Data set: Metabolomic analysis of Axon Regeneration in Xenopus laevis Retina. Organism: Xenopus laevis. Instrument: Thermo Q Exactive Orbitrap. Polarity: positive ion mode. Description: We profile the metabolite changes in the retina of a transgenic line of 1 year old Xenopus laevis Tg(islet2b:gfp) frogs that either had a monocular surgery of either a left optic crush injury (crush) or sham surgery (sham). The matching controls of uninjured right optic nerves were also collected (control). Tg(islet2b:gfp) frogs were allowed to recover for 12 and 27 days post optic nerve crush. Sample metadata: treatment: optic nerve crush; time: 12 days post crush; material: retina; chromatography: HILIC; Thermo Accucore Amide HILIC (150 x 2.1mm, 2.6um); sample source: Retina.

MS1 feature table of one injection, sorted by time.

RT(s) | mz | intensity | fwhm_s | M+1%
159 | 319.282 | 1.3e5 | 24 | -
159 | 318.218 | 1.3e5 | 12 | -
159 | 110.071 | 1.2e5 | 44 | -
159 | 337.229 | 1.2e5 | 12 | -
159 | 389.396 | 1.1e5 | 12 | -
159 | 403.081 | 1.1e5 | 13 | -
159 | 367.295 | 1.0e5 | 32 | -
159 | 444.307 | 9.9e4 | 10 | -
159 | 200.164 | 9.9e4 | 20 | -
159 | 293.108 | 9.0e4 | 21 | -
159 | 468.388 | 8.9e4 | 15 | -
159 | 259.282 | 8.9e4 | 25 | -
159 | 208.133 | 8.8e4 | 12 | -
159 | 192.123 | 8.4e4 | 13 | -
160 | 84.058 | 8.4e5 | 18 | -
160 | 273.084 | 6.8e5 | 4 | -
160 | 82.049 | 6.0e5 | 27 | -
160 | 788.521 | 3.7e5 | 6 | -
160 | 120.056 | 3.5e5 | 230 | -
160 | 96.058 | 1.0e5 | 31 | -
160 | 106.053 | 9.7e4 | 47 | -
162 | 144.982 | 7.2e5 | 27 | -
162 | 300.289 | 6.9e5 | 14 | -
162 | 159.113 | 2.3e5 | 14 | -
162 | 167.092 | 1.9e5 | 13 | -
162 | 214.216 | 1.1e5 | 13 | -
162 | 143.118 | 7.1e4 | 9 | -
163 | 348.325 | 1.0e6 | 6 | 21
163 | 312.362 | 6.3e5 | 6 | 21
163 | 298.346 | 6.2e5 | 15 | 27
163 | 69.045 | 5.2e5 | 6 | -
163 | 340.393 | 4.9e5 | 13 | -
163 | 270.315 | 4.0e5 | 17 | 29
163 | 285.327 | 3.0e5 | 12 | -
163 | 360.237 | 2.9e5 | 6 | -
163 | 376.356 | 2.8e5 | 6 | 27
163 | 242.284 | 2.8e5 | 6 | -
163 | 330.199 | 2.2e5 | 15 | -
163 | 414.336 | 2.2e5 | 19 | -
163 | 461.271 | 1.9e5 | 16 | -
163 | 621.439 | 1.7e5 | 14 | -
163 | 199.001 | 1.7e5 | 16 | -
163 | 111.055 | 1.6e5 | 28 | -
163 | 374.261 | 1.6e5 | 18 | -
163 | 360.289 | 1.6e5 | 7 | -
163 | 328.320 | 1.6e5 | 36 | -
163 | 368.351 | 1.3e5 | 12 | -
163 | 220.206 | 1.3e5 | 51 | -
163 | 342.336 | 1.2e5 | 23 | -
164 | 864.552 | 9.6e5 | 19 | 54
164 | 115.123 | 2.6e5 | 16 | -
164 | 371.091 | 2.2e5 | 15 | -
164 | 282.190 | 2.2e5 | 18 | -
164 | 784.489 | 1.6e5 | 27 | -
164 | 234.204 | 1.3e5 | 22 | -
164 | 340.257 | 1.1e5 | 25 | -
164 | 313.292 | 1.0e5 | 6 | -
164 | 85.068 | 1.0e5 | 49 | -
164 | 388.320 | 8.9e4 | 19 | -
164 | 364.341 | 8.1e4 | 5 | -
164 | 115.087 | 7.3e4 | 27 | -
165 | 92.946 | 2.9e5 | 17 | -
165 | 93.057 | 1.3e5 | 14 | -
167 | 811.508 | 1.4e5 | 20 | -
168 | 813.524 | 1.6e5 | 24 | -
168 | 83.064 | 9.7e4 | 6 | -
169 | 223.173 | 7.9e4 | 22 | -
170 | 84.058 | 6.5e5 | 4 | -
170 | 340.320 | 7.6e4 | 15 | -
171 | 159.027 | 3.5e5 | 21 | -
171 | 511.302 | 1.2e5 | 26 | -
171 | 210.134 | 9.9e4 | 9 | -
171 | 179.069 | 9.5e4 | 12 | -
171 | 746.510 | 8.3e4 | 18 | -
172 | 288.289 | 9.2e5 | 17 | -
172 | 273.084 | 8.9e5 | 15 | 11
172 | 138.043 | 8.1e5 | 17 | -
172 | 748.526 | 6.6e5 | 18 | 48
172 | 774.542 | 5.0e5 | 22 | 44
172 | 866.568 | 4.8e5 | 22 | 70
172 | 528.328 | 4.2e5 | 15 | -
172 | 812.521 | 3.3e5 | 18 | -
172 | 762.505 | 2.9e5 | 15 | -
172 | 810.505 | 2.7e5 | 20 | -
172 | 155.069 | 2.1e5 | 15 | -
172 | 776.559 | 1.9e5 | 16 | 47
172 | 200.054 | 1.9e5 | 16 | -
172 | 722.511 | 1.6e5 | 17 | 49
172 | 93.170 | 1.6e5 | 21 | -
172 | 378.242 | 1.5e5 | 21 | 33
172 | 314.341 | 1.3e5 | 21 | -
172 | 93.057 | 1.2e5 | 10 | -
172 | 183.100 | 1.2e5 | 17 | -
172 | 423.274 | 9.4e4 | 4 | -
172 | 320.225 | 9.3e4 | 16 | -
172 | 828.514 | 8.9e4 | 13 | -
172 | 384.346 | 8.7e4 | 17 | -
172 | 93.281 | 8.3e4 | 12 | -
172 | 206.190 | 7.3e4 | 14 | -
173 | 764.521 | 9.8e5 | 23 | -
173 | 750.543 | 2.2e5 | 18 | 50
173 | 814.537 | 1.5e5 | 31 | 57
173 | 786.505 | 1.5e5 | 17 | 42
173 | 789.524 | 1.4e5 | 17 | -
174 | 84.058 | 6.9e5 | 5 | -
174 | 388.241 | 2.4e5 | 14 | 29
174 | 285.327 | 1.9e5 | 7 | -
174 | 83.053 | 1.4e5 | 12 | -
174 | 214.252 | 9.7e4 | 39 | -
174 | 218.190 | 9.2e4 | 18 | -
174 | 390.336 | 7.8e4 | 17 | -
177 | 792.553 | 9.4e5 | 24 | -
177 | 175.001 | 2.5e5 | 20 | -
177 | 736.489 | 7.7e4 | 16 | -
179 | 95.024 | 6.3e5 | 29 | -
179 | 250.104 | 2.6e5 | 5 | -
179 | 739.508 | 1.0e5 | 17 | -
179 | 124.076 | 9.1e4 | 125 | -
180 | 793.556 | 4.9e5 | 25 | 27
180 | 765.524 | 4.5e5 | 24 | -
180 | 766.538 | 3.1e5 | 13 | -
180 | 156.138 | 2.2e5 | 32 | -
180 | 768.553 | 1.4e5 | 22 | -
180 | 86.024 | 1.1e5 | 22 | -
180 | 278.232 | 7.8e4 | 15 | -
181 | 96.056 | 3.4e5 | 35 | -
181 | 253.092 | 3.0e5 | 21 | -
181 | 97.617 | 1.7e5 | 5 | -
181 | 137.050 | 7.1e4 | 19 | -
182 | 134.081 | 1.3e5 | 20 | -
182 | 97.840 | 1.3e5 | 4 | -
182 | 97.728 | 9.2e4 | 4 | -
183 | 97.841 | 1.6e5 | 4 | -
183 | 122.081 | 9.4e4 | 23 | -
184 | 830.568 | 4.8e5 | 6 | -
185 | 286.310 | 7.9e5 | 9 | 15
185 | 738.505 | 2.9e5 | 21 | -
185 | 83.057 | 2.8e5 | 8 | -
185 | 428.372 | 2.5e5 | 13 | -
185 | 278.568 | 2.2e5 | 13 | -
185 | 244.263 | 2.1e5 | 16 | -
185 | 302.110 | 1.8e5 | 6 | -
185 | 289.292 | 1.7e5 | 31 | -
185 | 767.540 | 1.7e5 | 23 | -
185 | 212.143 | 1.3e5 | 18 | -
185 | 818.568 | 1.2e5 | 5 | -
185 | 529.332 | 1.2e5 | 31 | -
185 | 259.282 | 1.2e5 | 30 | -
185 | 92.732 | 1.1e5 | 4 | -
185 | 574.313 | 9.6e4 | 23 | -
185 | 217.154 | 8.5e4 | 30 | -
185 | 807.517 | 8.1e4 | 7 | -
185 | 716.521 | 7.3e4 | 7 | -
186 | 818.604 | 5.1e5 | 5 | -
186 | 250.104 | 4.0e5 | 8 | -
186 | 236.150 | 4.0e5 | 9 | -
186 | 402.357 | 2.9e5 | 9 | 24
186 | 155.118 | 2.9e5 | 30 | -
186 | 203.139 | 1.8e5 | 24 | -
186 | 229.235 | 1.3e5 | 16 | -
186 | 89.394 | 1.2e5 | 4 | -
186 | 564.395 | 1.2e5 | 8 | -
186 | 430.388 | 1.2e5 | 21 | -
186 | 92.508 | 1.1e5 | 4 | -
186 | 791.576 | 1.1e5 | 4 | -
186 | 178.159 | 1.1e5 | 15 | -
186 | 207.098 | 1.0e5 | 8 | -
186 | 802.537 | 1.0e5 | 4 | -
186 | 371.326 | 1.0e5 | 6 | -
186 | 274.273 | 9.9e4 | 30 | -
186 | 740.521 | 8.8e4 | 12 | -
186 | 279.130 | 8.6e4 | 6 | -
186 | 243.149 | 8.1e4 | 4 | -
186 | 167.069 | 7.6e4 | 6 | -
186 | 317.324 | 7.3e4 | 30 | -
187 | 782.569 | 9.1e5 | 4 | 51
187 | 792.588 | 8.2e5 | 5 | -
187 | 778.536 | 5.1e5 | 5 | 61
187 | 89.618 | 4.4e5 | 5 | -
187 | 83.057 | 2.7e5 | 6 | -
187 | 554.287 | 2.2e5 | 6 | -
187 | 89.617 | 1.5e5 | 4 | -
188 | 83.053 | 1.6e5 | 6 | -
188 | 137.049 | 1.5e5 | 26 | -
189 | 271.274 | 9.8e5 | 19 | -
189 | 299.305 | 9.5e5 | 47 | 26
189 | 313.320 | 8.8e5 | 16 | 21
189 | 228.232 | 8.4e5 | 10 | -
189 | 300.201 | 7.8e5 | 13 | 12
189 | 285.289 | 7.4e5 | 17 | 17
189 | 182.190 | 5.2e5 | 16 | -
189 | 230.247 | 4.7e5 | 14 | -
189 | 195.149 | 4.5e5 | 34 | -
189 | 278.066 | 4.4e5 | 10 | -
189 | 316.320 | 4.1e5 | 17 | -
189 | 277.077 | 3.6e5 | 14 | -
189 | 242.284 | 2.7e5 | 9 | -
189 | 600.392 | 2.6e5 | 9 | -
189 | 193.133 | 2.5e5 | 47 | -
189 | 362.304 | 2.3e5 | 9 | -
189 | 272.294 | 2.2e5 | 9 | -
189 | 244.227 | 1.6e5 | 16 | -
189 | 172.169 | 1.5e5 | 10 | -
189 | 536.364 | 1.4e5 | 15 | -
189 | 478.292 | 1.4e5 | 14 | -
189 | 698.422 | 1.3e5 | 9 | -
189 | 305.156 | 1.2e5 | 7 | -
189 | 92.946 | 1.2e5 | 16 | -
189 | 364.320 | 1.1e5 | 10 | -
189 | 399.250 | 1.0e5 | 14 | -
189 | 352.252 | 1.0e5 | 19 | -
189 | 334.273 | 9.2e4 | 16 | -
189 | 330.299 | 9.0e4 | 7 | -
189 | 190.159 | 8.2e4 | 6 | -
189 | 434.266 | 7.7e4 | 7 | -
189 | 390.336 | 7.3e4 | 6 | -
190 | 228.268 | 1.0e6 | 15 | 23
190 | 314.304 | 9.1e5 | 9 | -
190 | 233.201 | 8.9e5 | 6 | 15
190 | 282.315 | 8.3e5 | 4 | 22
190 | 344.227 | 8.0e5 | 13 | 19
190 | 348.325 | 7.9e5 | 9 | 28
190 | 263.088 | 7.5e5 | 6 | 17
190 | 388.253 | 7.1e5 | 14 | 17
190 | 258.278 | 6.9e5 | 25 | -
190 | 88.112 | 6.8e5 | 4 | -
190 | 318.278 | 5.9e5 | 6 | 23
190 | 69.045 | 5.9e5 | 34 | -
190 | 432.279 | 5.8e5 | 14 | -
190 | 132.102 | 5.4e5 | 8 | -
190 | 368.424 | 5.3e5 | 9 | -
190 | 476.305 | 5.1e5 | 10 | -
190 | 353.144 | 5.0e5 | 10 | 31
190 | 79.990 | 4.9e5 | 4 | -
190 | 312.289 | 4.4e5 | 6 | -
190 | 325.154 | 4.4e5 | 14 | -
190 | 532.383 | 4.2e5 | 12 | 39
190 | 366.291 | 4.2e5 | 9 | -
190 | 620.435 | 3.8e5 | 14 | -
190 | 520.331 | 3.8e5 | 10 | -
190 | 488.357 | 3.5e5 | 12 | 23
190 | 270.278 | 3.4e5 | 8 | -
190 | 374.341 | 3.1e5 | 6 | -
190 | 378.197 | 3.1e5 | 17 | -
190 | 296.294 | 2.9e5 | 10 | -
190 | 277.113 | 2.9e5 | 6 | -
190 | 338.260 | 2.6e5 | 13 | -
190 | 664.461 | 2.5e5 | 14 | 41
190 | 334.286 | 2.4e5 | 10 | -
190 | 273.167 | 2.2e5 | 7 | -
190 | 557.178 | 2.2e5 | 6 | -
190 | 635.365 | 2.1e5 | 14 | -
190 | 376.356 | 2.1e5 | 7 | -
190 | 330.315 | 2.0e5 | 9 | -
190 | 610.370 | 2.0e5 | 9 | -
190 | 608.384 | 1.9e5 | 10 | -
190 | 369.383 | 1.8e5 | 14 | -
190 | 574.910 | 1.8e5 | 10 | -
190 | 654.396 | 1.7e5 | 10 | -
190 | 387.086 | 1.7e5 | 17 | -
190 | 495.089 | 1.6e5 | 10 | -
190 | 577.413 | 1.6e5 | 6 | -
190 | 71.082 | 1.6e5 | 10 | -
190 | 167.154 | 1.4e5 | 14 | -
190 | 371.091 | 1.4e5 | 13 | -
190 | 328.232 | 1.3e5 | 15 | -
190 | 302.283 | 1.2e5 | 10 | -
190 | 153.138 | 1.2e5 | 15 | -
190 | 752.515 | 1.2e5 | 16 | -
190 | 286.273 | 1.1e5 | 31 | -
190 | 322.135 | 1.1e5 | 13 | -
190 | 110.071 | 1.1e5 | 12 | -
190 | 349.182 | 1.0e5 | 5 | -
190 | 186.185 | 7.7e4 | 8 | -
191 | 326.377 | 4.6e5 | 8 | 28
191 | 564.358 | 2.6e5 | 14 | -
191 | 353.185 | 2.1e5 | 14 | -
191 | 444.331 | 1.9e5 | 13 | -
191 | 279.084 | 1.9e5 | 12 | -
191 | 388.393 | 1.8e5 | 10 | -
191 | 160.133 | 1.8e5 | 12 | -
191 | 217.104 | 1.6e5 | 7 | -
191 | 522.318 | 1.6e5 | 10 | -
191 | 227.154 | 1.5e5 | 13 | -
191 | 115.070 | 1.4e5 | 15 | -
191 | 696.436 | 1.3e5 | 14 | -
191 | 203.995 | 1.2e5 | 16 | -
191 | 188.164 | 1.0e5 | 12 | -
191 | 218.190 | 9.3e4 | 6 | -
191 | 560.894 | 9.2e4 | 8 | -
191 | 97.841 | 7.4e4 | 18 | -
191 | 452.321 | 7.4e4 | 5 | -
191 | 340.257 | 7.1e4 | 7 | -
192 | 84.058 | 8.3e5 | 22 | -
192 | 82.049 | 6.7e5 | 51 | -
192 | 460.268 | 3.3e5 | 9 | -
192 | 199.001 | 2.8e5 | 10 | -
192 | 432.237 | 2.2e5 | 8 | -
192 | 149.082 | 1.9e5 | 32 | -
192 | 83.081 | 1.1e5 | 8 | -
193 | 578.904 | 5.5e5 | 6 | -
193 | 564.888 | 4.3e5 | 7 | -
193 | 133.076 | 3.7e5 | 14 | -
193 | 554.904 | 3.3e5 | 7 | -
193 | 747.607 | 3.2e5 | 3 | -
194 | 566.344 | 2.1e5 | 9 | -
194 | 89.729 | 1.6e5 | 13 | -
194 | 540.889 | 1.4e5 | 5 | -
194 | 393.285 | 1.3e5 | 10 | -
195 | 852.551 | 1.0e6 | 17 | 63
195 | 906.598 | 7.5e5 | 15 | 65
195 | 830.568 | 7.2e5 | 18 | 49
195 | 908.615 | 4.8e5 | 17 | 62
195 | 228.101 | 3.9e5 | 6 | -
195 | 346.221 | 3.1e5 | 15 | -
195 | 97.617 | 3.1e5 | 12 | -
195 | 349.213 | 2.0e5 | 16 | -
195 | 155.154 | 1.7e5 | 24 | -
195 | 97.729 | 1.6e5 | 10 | -
195 | 528.271 | 1.5e5 | 10 | -
195 | 243.149 | 1.5e5 | 8 | -
195 | 89.393 | 1.4e5 | 5 | -
195 | 92.508 | 1.3e5 | 6 | -
195 | 97.841 | 1.2e5 | 13 | -
195 | 189.123 | 1.1e5 | 26 | -
195 | 440.267 | 1.0e5 | 70 | -
195 | 226.128 | 8.0e4 | 46 | -
195 | 89.505 | 7.4e4 | 7 | -
196 | 71.025 | 5.9e5 | 138 | -
196 | 826.536 | 1.6e5 | 12 | 61
196 | 802.536 | 1.4e5 | 14 | 61
196 | 530.287 | 7.8e4 | 13 | -
196 | 164.143 | 7.5e4 | 20 | -
197 | 790.573 | 3.9e5 | 16 | 55
197 | 828.552 | 2.4e5 | 14 | 58
197 | 766.574 | 2.4e5 | 17 | 45
197 | 209.164 | 9.1e4 | 22 | -
197 | 266.195 | 7.2e4 | 27 | -
199 | 778.536 | 7.4e5 | 19 | 55
199 | 818.604 | 6.4e5 | 17 | 56
199 | 89.618 | 6.3e5 | 16 | -
199 | 89.729 | 3.1e5 | 14 | -
199 | 92.732 | 2.6e5 | 16 | -
199 | 89.394 | 1.8e5 | 13 | -
199 | 92.508 | 1.6e5 | 13 | -
199 | 820.583 | 1.6e5 | 16 | -
199 | 818.568 | 1.5e5 | 19 | 60
199 | 84.284 | 1.4e5 | 4 | -
199 | 92.844 | 1.3e5 | 4 | -
199 | 86.727 | 1.2e5 | 7 | -
199 | 858.598 | 1.2e5 | 17 | 48
199 | 81.505 | 1.2e5 | 20 | -
199 | 194.154 | 1.1e5 | 20 | -
199 | 794.567 | 1.0e5 | 16 | -
199 | 860.614 | 8.9e4 | 13 | -
199 | 89.841 | 7.6e4 | 15 | -
200 | 84.620 | 1.2e5 | 5 | -
202 | 756.552 | 6.7e5 | 19 | 44
202 | 794.606 | 3.4e5 | 16 | 59
202 | 764.557 | 3.0e5 | 16 | 49
202 | 811.603 | 2.7e5 | 17 | -
202 | 186.148 | 2.1e5 | 21 | -
202 | 754.536 | 2.1e5 | 21 | 56
202 | 837.608 | 1.6e5 | 13 | -
202 | 745.592 | 1.6e5 | 15 | -
202 | 142.122 | 1.5e5 | 26 | -
202 | 229.133 | 1.0e5 | 21 | -
202 | 92.731 | 9.0e4 | 20 | -
202 | 772.583 | 9.0e4 | 17 | -
203 | 822.599 | 1.4e5 | 13 | -
204 | 786.599 | 9.0e5 | 17 | 50
204 | 784.584 | 6.8e5 | 18 | 62
204 | 718.573 | 6.8e5 | 15 | 44
204 | 81.394 | 5.1e5 | 16 | -
204 | 704.521 | 4.5e5 | 16 | 35
204 | 748.610 | 1.8e5 | 14 | -
204 | 84.284 | 1.7e5 | 13 | -
204 | 728.520 | 1.3e5 | 17 | 46
204 | 717.561 | 1.3e5 | 15 | -
204 | 744.552 | 1.2e5 | 15 | -
204 | 92.844 | 1.0e5 | 12 | -
205 | 84.508 | 4.9e5 | 16 | -
205 | 810.600 | 4.8e5 | 15 | -
205 | 744.588 | 4.0e5 | 17 | -
205 | 788.616 | 3.6e5 | 17 | 48
205 | 81.505 | 2.2e5 | 15 | -
205 | 84.620 | 2.0e5 | 13 | -
205 | 223.107 | 8.8e4 | 16 | -
205 | 768.588 | 7.6e4 | 15 | -
206 | 426.356 | 5.6e5 | 5 | 28
206 | 883.529 | 2.0e5 | 25 | -
206 | 385.378 | 9.2e4 | 16 | -
207 | 706.537 | 7.0e5 | 15 | 38
207 | 746.568 | 2.7e5 | 17 | 45
207 | 716.557 | 2.6e5 | 17 | -
208 | 734.568 | 9.2e5 | 13 | 65
208 | 554.322 | 2.0e5 | 9 | -
208 | 371.326 | 9.7e4 | 14 | -
208 | 732.586 | 9.0e4 | 14 | -
208 | 690.542 | 7.4e4 | 16 | -
